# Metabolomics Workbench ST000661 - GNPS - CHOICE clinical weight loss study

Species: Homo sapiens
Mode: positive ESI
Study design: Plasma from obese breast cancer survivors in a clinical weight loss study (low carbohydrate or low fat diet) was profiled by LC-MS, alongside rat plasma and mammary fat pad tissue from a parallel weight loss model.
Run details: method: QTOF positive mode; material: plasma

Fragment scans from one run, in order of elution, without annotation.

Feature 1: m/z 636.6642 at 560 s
268.2984; 19
286.3080; 4
368.3886; 7
618.6512; 22
618.6921; 2
636.6598; 100

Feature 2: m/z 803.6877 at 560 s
59.0654; 8
184.0728; 4
221.0455; 8
237.0434; 4
431.2753; 4
461.3016; 3
473.3267; 19
576.5123; 3
683.5588; 4
725.6123; 9
743.5944; 3
743.6224; 37
761.6262; 8
767.6132; 9
785.5944; 10
785.6677; 17
785.6968; 2
803.6835; 100

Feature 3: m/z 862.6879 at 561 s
517.4258; 5
541.4244; 10
543.4395; 7
551.5054; 3
563.4650; 19
565.4796; 21
575.4991; 31
577.5204; 13
589.4816; 39
591.4955; 7
595.4739; 4
603.5302; 4
623.5117; 6
827.6904; 4
845.6503; 5
845.7136; 7
845.7529; 3
862.6876; 100

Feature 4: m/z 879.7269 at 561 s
59.0647; 2
184.0748; 2
217.0172; 6
285.2168; 2
577.5158; 5
597.4803; 2
623.5215; 2
685.4351; 5
685.5485; 29
685.5804; 7
794.6039; 2
794.6329; 12
819.4566; 2
835.6188; 2
862.5886; 3
862.7066; 2
876.9639; 2
879.7216; 100

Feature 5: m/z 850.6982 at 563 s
184.0711; 3
295.0656; 3
503.4045; 3
522.5261; 5
531.4391; 4
551.4636; 7
551.4943; 7
563.5018; 9
577.4763; 5
577.5045; 7
577.5336; 4
591.4974; 6
621.4865; 5
768.6212; 6
799.6346; 6
815.6575; 12
833.6633; 9
850.6882; 100

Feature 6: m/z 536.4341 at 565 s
105.0741; 12
119.0845; 12
133.1054; 22
143.0807; 5
157.1000; 24
185.1333; 26
209.1365; 11
211.1472; 8
223.1486; 17
269.2264; 25
281.0523; 32
536.4355; 100

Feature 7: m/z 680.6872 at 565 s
175.1547; 4
284.2948; 7
295.2362; 10
312.3237; 6
369.3526; 57
495.2671; 3
607.3976; 4
645.6136; 4
662.6748; 72
662.7134; 3
663.4382; 26
663.5664; 27
680.6886; 100

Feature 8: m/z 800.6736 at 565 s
184.0749; 5
264.2680; 17
479.4200; 3
491.4187; 3
502.4989; 15
503.4020; 4
505.4194; 5
520.5088; 4
527.3633; 3
543.4313; 4
543.4522; 4
547.4667; 3
571.4810; 5
599.5029; 12
782.5584; 5
782.7386; 63
783.6666; 3
800.6696; 100

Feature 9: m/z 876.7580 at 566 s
548.3503; 14
575.5060; 7
577.4999; 42
577.5321; 22
579.5005; 18
589.5157; 10
591.4990; 12
603.4839; 7
603.5317; 27
604.5294; 11
617.5023; 7
794.6259; 14
800.6298; 11
858.7186; 10
859.7399; 8
869.7148; 23
869.7534; 7
876.7693; 100

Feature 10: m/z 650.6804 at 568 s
268.2964; 14
282.3176; 6
296.3287; 4
314.3388; 3
382.4037; 11
632.6655; 34
632.6950; 9
650.6815; 100

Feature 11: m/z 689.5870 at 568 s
321.2376; 7
591.4940; 16
629.5382; 16
689.5850; 100

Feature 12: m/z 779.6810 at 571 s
59.0642; 7
221.0466; 10
222.0481; 3
473.3268; 11
474.3259; 5
480.3008; 5
481.4082; 3
490.3350; 5
505.4143; 3
506.3947; 3
578.5215; 7
726.6124; 11
743.6248; 8
744.6193; 51
744.6575; 8
761.6524; 6
762.6396; 6
779.6746; 100

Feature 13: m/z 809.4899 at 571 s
184.0738; 1
184.0867; 4
299.1951; 3
523.4745; 5
549.5031; 3
551.5104; 4
552.5096; 3
577.5169; 16
578.5193; 19
774.6222; 5
809.4968; 100

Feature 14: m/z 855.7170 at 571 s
59.0634; 4
59.0726; 3
517.4246; 1
519.4416; 2
521.4432; 1
561.4849; 2
577.5182; 2
599.5123; 4
600.5246; 2
603.5325; 1
661.5385; 2
770.6316; 12
770.6736; 2
795.4623; 1
814.6475; 1
837.7358; 2
852.9371; 2
855.7166; 100

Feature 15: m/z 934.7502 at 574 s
337.2770; 1
339.2930; 3
599.4979; 5
613.4796; 4
623.5006; 30
625.5177; 20
647.5009; 3
649.5201; 2
651.5301; 2
770.6649; 1
917.7249; 14
934.7500; 100

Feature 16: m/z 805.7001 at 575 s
59.0642; 8
493.4335; 5
515.4025; 3
547.4726; 2
562.4879; 3
595.4641; 2
622.4951; 3
745.5033; 3
745.6221; 6
746.4660; 4
787.5701; 2
787.6001; 5
787.6391; 2
787.6693; 7
788.6432; 3
795.6385; 35
795.6934; 2
805.6996; 100

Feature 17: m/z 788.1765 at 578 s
184.0742; 10
399.9958; 10
594.1003; 38
770.0474; 100

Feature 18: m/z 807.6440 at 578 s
184.0723; 10
185.0775; 3
491.4017; 7
493.4187; 18
495.4338; 9
517.4271; 15
519.4340; 6
545.4551; 7
545.4839; 2
547.4671; 7
573.4877; 15
575.4939; 11
578.5029; 5
601.5222; 6
624.4980; 2
755.6581; 4
805.0042; 3
807.6423; 100

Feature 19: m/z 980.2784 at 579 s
185.1270; 3
221.0844; 7
281.0548; 11
311.2574; 6
326.9703; 7
337.2720; 6
341.0291; 5
355.0711; 11
400.9966; 5
429.0818; 11
503.1063; 17
571.4639; 14
595.4595; 15
597.4781; 6
619.5234; 6
645.4746; 5
916.7216; 8
980.2798; 100

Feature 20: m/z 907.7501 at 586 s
59.0652; 2
575.5016; 8
577.5202; 8
597.4913; 2
599.4982; 2
603.5233; 2
608.5342; 1
613.4628; 2
613.5220; 2
627.4346; 1
822.6598; 13
847.6321; 3
847.6719; 9
849.6810; 8
890.7174; 3
890.7686; 1
904.8375; 3
907.7402; 100

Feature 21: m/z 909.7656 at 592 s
59.0646; 6
263.2340; 1
337.2797; 2
571.4706; 1
595.4694; 2
597.4843; 20
599.5003; 20
601.5124; 1
623.4948; 1
824.6808; 26
859.7094; 1
877.7202; 2
894.7466; 1
909.7581; 100

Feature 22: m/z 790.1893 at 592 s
729.9709; 100

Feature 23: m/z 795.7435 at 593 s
494.4229; 30
495.4347; 36
496.4403; 52
497.4485; 61
498.4507; 58
520.4416; 61
521.4485; 88
522.4495; 100
523.4645; 43
524.4656; 36
548.4695; 25
549.4796; 60
550.4837; 47
552.4944; 25
576.5080; 23
577.5134; 67
578.5134; 84
579.5257; 27

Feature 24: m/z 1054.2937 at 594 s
147.0635; 2
184.0712; 6
221.0833; 8
281.0486; 6
341.0208; 8
355.0703; 18
415.0426; 3
429.0765; 7
429.0989; 9
503.1034; 1
973.7205; 12
1054.2909; 100

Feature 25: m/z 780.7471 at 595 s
481.4258; 55
493.4268; 10
495.4382; 34
507.4395; 81
509.4542; 66
521.4555; 100
523.4703; 11
535.4713; 82
537.4872; 22
549.4853; 23
563.5014; 64
577.5183; 18
591.5353; 5
763.6669; 4

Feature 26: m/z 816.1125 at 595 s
184.0757; 28
232.9804; 9
427.0112; 52
428.0204; 18
523.4705; 10
603.0249; 29
604.0295; 61
604.0515; 11
621.0287; 11
621.0441; 22
622.0480; 100
737.7546; 12
798.0513; 70
798.0829; 23

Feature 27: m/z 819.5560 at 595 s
519.4391; 25
520.4424; 22
521.4531; 81
522.4596; 77
523.4706; 44
524.4746; 39
545.4548; 100
546.4583; 79
547.4701; 39
548.4748; 50
549.4863; 19
550.4889; 18
573.4852; 51
574.4921; 59
575.5022; 34
576.5060; 41
602.5148; 21
802.7010; 36

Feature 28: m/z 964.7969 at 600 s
575.4991; 21
603.5374; 1
615.4929; 1
617.5024; 2
619.5326; 1
621.4956; 2
625.5222; 2
649.5137; 3
651.5284; 3
653.5480; 5
879.7125; 2
904.5693; 1
929.7435; 2
946.8151; 3
947.7596; 10
949.7061; 4
949.7571; 3
964.8005; 100

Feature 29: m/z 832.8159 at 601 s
533.4532; 17
535.4714; 100
537.4877; 7
545.4553; 4
547.4713; 28
549.4875; 5
559.4716; 24
561.4868; 64
573.4873; 68
575.5012; 15
587.5029; 26
589.5163; 5
601.5181; 9
815.7108; 15

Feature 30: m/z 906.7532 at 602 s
184.0775; 3
239.2350; 2
299.2646; 3
311.2318; 3
549.4880; 26
561.4834; 11
573.4902; 6
575.4990; 4
595.4600; 3
603.5273; 2
621.4800; 8
623.5071; 11
625.5286; 4
626.5239; 2
649.5101; 2
888.8098; 6
888.8468; 5
906.7503; 100

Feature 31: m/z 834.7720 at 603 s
495.4381; 39
521.4554; 84
523.4755; 47
535.4695; 38
536.4744; 72
537.4796; 100
538.4908; 28
539.4917; 27
549.4868; 90
560.4738; 36
561.4785; 58
562.4903; 61
563.4941; 59
574.4911; 54
575.4933; 80
576.5055; 25
577.5150; 73
817.7181; 34

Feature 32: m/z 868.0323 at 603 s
263.2554; 12
285.2222; 10
549.4875; 22
550.4951; 16
551.5067; 11
552.5089; 9
577.5223; 31
578.5197; 39
579.5300; 74
580.5302; 54
584.4949; 9
585.4878; 9
586.5976; 9
593.5020; 12
611.6110; 12
849.7307; 14
864.7106; 100
864.9196; 8

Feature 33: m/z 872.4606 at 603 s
261.2213; 8
313.2752; 7
549.4818; 7
550.4929; 9
572.4755; 12
573.4884; 35
574.4902; 58
575.5027; 65
576.5066; 100
577.5145; 26
578.5193; 9
597.4852; 30
598.4901; 69
599.5001; 21
600.5068; 15
836.7173; 13
854.7325; 67
855.7378; 19

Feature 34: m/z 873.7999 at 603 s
550.4875; 7
551.4929; 9
573.4838; 15
574.4901; 29
575.4950; 62
576.5024; 100
577.5080; 86
578.5130; 68
579.5269; 9
580.5278; 8
597.4922; 6
598.4901; 24
599.4935; 68
600.4996; 66
601.5096; 11
602.5134; 11
838.7274; 9
856.7369; 97

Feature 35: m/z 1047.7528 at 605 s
116.9675; 9
195.0354; 100
853.7363; 5
901.7463; 6
1047.7607; 74

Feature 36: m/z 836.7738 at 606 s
211.2047; 6
239.2359; 7
263.2351; 5
313.2789; 5
521.4520; 85
523.4679; 76
547.4700; 100
549.4856; 82
575.4994; 92
577.5172; 34
603.5344; 13

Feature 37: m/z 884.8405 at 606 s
575.5026; 4
585.4867; 18
587.5028; 100
589.5178; 20
597.4852; 7
599.5030; 63
601.5185; 9
849.7283; 4
867.7438; 38

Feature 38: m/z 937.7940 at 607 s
59.0646; 5
523.4649; 1
616.5298; 1
825.6826; 1
852.7126; 24
852.7698; 1
937.7941; 100

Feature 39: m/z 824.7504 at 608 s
522.4603; 3
523.4691; 7
524.4756; 6
525.4678; 10
525.4885; 3
526.4830; 17
527.4785; 7
547.4648; 5
548.4716; 4
549.4805; 11
550.4816; 15
551.4821; 17
552.4992; 9
553.4963; 3
577.5050; 12
578.5138; 12
579.5173; 16
824.7522; 100

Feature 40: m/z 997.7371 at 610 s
195.0363; 100
311.2391; 6
339.2935; 6
623.5037; 4
649.5137; 36
650.5157; 98
651.5333; 13
652.5314; 63
652.5588; 13
698.5302; 9
852.7173; 5
928.7664; 5
951.7308; 94
980.7761; 10
997.7332; 72

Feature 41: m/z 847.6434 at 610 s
547.4709; 21
548.4737; 34
549.4865; 59
550.4898; 95
551.5026; 6
552.5047; 11
573.4858; 54
574.4900; 100
575.5015; 42
576.5052; 78
577.5162; 5
578.5203; 7
601.5169; 17
602.5200; 33
812.7159; 5
830.7276; 22

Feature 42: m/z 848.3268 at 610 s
547.4709; 18
548.4738; 36
549.4843; 61
550.4894; 95
551.4991; 10
552.5076; 11
573.4864; 44
574.4894; 100
575.4997; 40
576.5060; 84
577.5148; 6
578.5197; 7
601.5165; 11
602.5208; 32
812.7246; 4
830.7303; 18

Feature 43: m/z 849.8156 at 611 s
548.4741; 16
549.4787; 38
550.4869; 72
551.4931; 86
552.4957; 63
553.5067; 12
554.5155; 7
573.4852; 9
574.4879; 43
575.4939; 96
576.4993; 100
577.5098; 65
578.5123; 55
579.5253; 9
602.5178; 10
603.5217; 21
604.5294; 22
832.7317; 26

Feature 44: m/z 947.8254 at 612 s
313.2744; 15
599.5018; 33
600.5045; 49
601.5189; 36
602.5255; 35
602.5480; 12
624.5140; 17
625.5197; 63
626.5233; 100
627.5320; 14
628.5391; 21
648.5050; 17
652.5325; 14
667.6402; 13
674.5188; 30
912.7470; 12
928.7449; 89
930.7585; 45

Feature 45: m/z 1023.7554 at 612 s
116.9678; 6
168.9839; 7
195.0363; 100
599.5035; 8
601.5173; 9
649.5300; 4
651.5371; 13
948.8259; 4
1023.7650; 28

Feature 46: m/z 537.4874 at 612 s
57.0775; 3
195.0344; 2
195.0502; 5
281.0463; 4
535.7760; 9
537.4889; 100

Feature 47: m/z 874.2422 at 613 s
573.4856; 13
574.4893; 24
575.5014; 54
576.5048; 100
577.5164; 13
578.5198; 23
599.5009; 36
600.5051; 80
601.5170; 6
602.5203; 11
838.7331; 5
856.7438; 38

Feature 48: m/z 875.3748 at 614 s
264.2411; 5
573.4819; 7
574.4894; 24
575.4958; 54
576.5043; 100
577.5084; 100
578.5192; 26
579.5231; 23
599.5027; 18
600.5048; 71
601.5093; 83
602.5150; 12
603.5247; 11
839.7388; 6
857.7480; 53
873.7712; 8

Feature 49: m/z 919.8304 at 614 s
247.2405; 5
261.2235; 4
263.2339; 11
265.2519; 10
337.2767; 10
339.2876; 9
525.4592; 5
575.5033; 25
599.4989; 94
601.5138; 100
603.5284; 38
625.5157; 15
639.4254; 5
881.7530; 29
898.7943; 6

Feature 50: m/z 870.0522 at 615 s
264.2726; 6
265.2772; 8
327.2891; 6
537.4899; 5
543.4810; 5
551.5035; 13
554.5085; 6
587.4998; 17
589.5969; 11
599.5023; 23
599.5407; 12
601.5038; 5
615.5385; 5
624.5065; 10
866.7278; 100
866.7768; 6
866.9819; 12
867.0687; 6

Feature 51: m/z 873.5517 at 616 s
243.2099; 7
261.2219; 15
313.2737; 12
339.2870; 10
549.4855; 8
573.4849; 55
574.4893; 52
575.4999; 79
576.5047; 90
577.5172; 93
578.5208; 92
599.5015; 89
600.5055; 100
601.5175; 16
602.5195; 16
838.7321; 10
855.7389; 25
856.7430; 60

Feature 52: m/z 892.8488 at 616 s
262.2527; 13
264.2677; 6
549.4854; 4
575.5037; 5
577.5161; 30
593.5168; 2
605.5509; 4
610.4813; 2
612.5032; 3
612.6050; 16
619.5289; 2
827.6558; 2
874.8517; 2
889.9290; 2
892.8409; 100

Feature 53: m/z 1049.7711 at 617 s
116.9696; 10
195.0356; 100
855.7260; 7
891.7238; 7
891.7544; 5
903.7389; 9
953.7377; 5
1049.7678; 57

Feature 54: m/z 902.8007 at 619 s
288.2381; 2
577.5096; 3
578.5205; 7
579.5229; 10
580.5231; 10
581.5312; 6
601.5107; 4
602.5115; 5
603.5219; 6
604.5344; 3
606.5386; 2
607.5504; 3
626.5190; 2
627.5253; 4
628.5269; 5
629.5317; 4
885.7659; 9
902.7959; 100

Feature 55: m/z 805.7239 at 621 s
119.0830; 2
149.1348; 3
369.3481; 2
523.4760; 25
523.5115; 2
549.4870; 23
551.4994; 19
577.5228; 15
579.5419; 7
805.7308; 100

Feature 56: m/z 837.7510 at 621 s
537.4858; 11
538.4879; 16
549.4932; 4
550.4873; 5
555.4870; 1
557.5073; 2
563.5004; 8
564.5049; 22
565.5188; 1
566.5247; 4
575.4952; 4
577.5181; 6
578.5191; 12
581.5101; 5
592.5363; 3
837.7594; 100

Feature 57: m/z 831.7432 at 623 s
239.2319; 2
263.2356; 2
313.2712; 3
501.4644; 3
549.4860; 6
551.5013; 24
565.4261; 2
575.5050; 43
577.5186; 12
813.7294; 9
831.7384; 100

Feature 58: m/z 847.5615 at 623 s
548.4752; 12
549.4916; 9
551.5040; 77
575.5024; 100
577.5014; 13
577.5256; 29

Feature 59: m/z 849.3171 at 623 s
549.4863; 23
551.5023; 51
552.5068; 4
575.5027; 100
576.5034; 8
577.5172; 21

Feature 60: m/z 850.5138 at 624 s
548.4794; 5
549.4830; 8
550.4884; 22
551.5018; 33
552.5057; 49
553.5103; 23
575.5009; 43
576.5063; 100
577.5095; 48
578.5195; 23
579.5257; 10
604.5370; 4

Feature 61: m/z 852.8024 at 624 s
265.2402; 7
314.2776; 5
550.4860; 15
551.4955; 35
552.4954; 32
552.5220; 11
553.5076; 65
554.5111; 33
555.5164; 27
555.5494; 5
576.4900; 5
576.5095; 18
577.5076; 83
578.5171; 100
579.5179; 64
580.5273; 28
607.5819; 7
835.7570; 12

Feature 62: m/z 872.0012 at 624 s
262.2531; 27
263.2533; 5
263.2716; 10
264.2652; 15
265.2736; 10
266.2739; 5
575.5059; 45
577.5258; 15
587.4833; 7
588.5813; 7
589.5947; 33
598.4908; 11
601.5221; 56
614.6089; 34
615.6265; 23
853.7280; 100
853.7679; 13
857.8037; 13

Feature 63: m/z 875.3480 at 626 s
575.5024; 93
577.5172; 87
601.5183; 100
603.5325; 9
857.7585; 12

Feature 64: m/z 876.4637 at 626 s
574.4914; 4
575.5009; 48
576.5051; 85
577.5165; 58
578.5208; 81
579.5256; 10
601.5178; 53
602.5208; 100
603.5279; 15
604.5376; 8
858.7595; 18

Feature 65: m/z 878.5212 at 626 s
575.4998; 17
576.5031; 53
576.5277; 7
577.5101; 53
578.5165; 100
579.5234; 58
579.5660; 6
580.5311; 63
581.5323; 11
601.5153; 8
602.5192; 66
603.5199; 62
603.5472; 17
604.5226; 64
605.5171; 13
842.7647; 20
860.7628; 39
861.7720; 9

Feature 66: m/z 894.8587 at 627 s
262.2520; 2
264.2681; 20
392.3862; 1
544.5119; 1
612.6071; 2
614.6213; 18
829.6567; 1
894.8604; 100

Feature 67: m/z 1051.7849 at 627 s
116.9693; 6
195.0351; 100
893.7549; 5
1051.7806; 98

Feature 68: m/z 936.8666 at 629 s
264.2669; 2
615.5385; 3
623.4982; 3
625.5179; 2
905.7529; 42
918.8621; 5
936.8646; 100

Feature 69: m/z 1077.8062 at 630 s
195.0353; 100
1000.7999; 11
1030.8365; 7
1077.7988; 74

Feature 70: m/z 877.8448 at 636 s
265.2520; 4
575.5018; 17
576.5053; 30
577.5167; 80
578.5195; 100
579.5326; 18
580.5352; 26
603.5324; 60
604.5361; 88
606.5495; 5
860.7758; 9
875.0192; 4

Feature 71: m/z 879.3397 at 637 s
265.2506; 4
575.5017; 8
576.5047; 20
577.5151; 51
578.5203; 100
579.5253; 90
580.5361; 20
581.5385; 11
603.5312; 26
604.5356; 69
605.5392; 70
606.5479; 4
861.7798; 5
877.8015; 9

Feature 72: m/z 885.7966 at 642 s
264.2677; 5
265.2674; 2
563.5364; 4
564.5428; 9
573.5015; 3
579.5431; 4
601.5234; 17
601.6042; 3
602.5191; 10
603.5327; 7
607.5679; 3
612.5362; 3
629.5475; 4
843.7540; 3
867.7786; 5
868.7781; 7
882.9474; 3
885.7841; 100

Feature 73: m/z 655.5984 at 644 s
147.1191; 1
175.1473; 1
287.2547; 24
369.3527; 2
369.3723; 4
370.3524; 2
375.3737; 1
655.5964; 100

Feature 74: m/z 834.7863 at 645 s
184.0739; 11
535.5098; 9
537.5216; 73
561.5231; 100
563.5057; 5
563.5509; 6
575.5035; 28
589.5486; 7
817.7730; 15
834.7833; 61
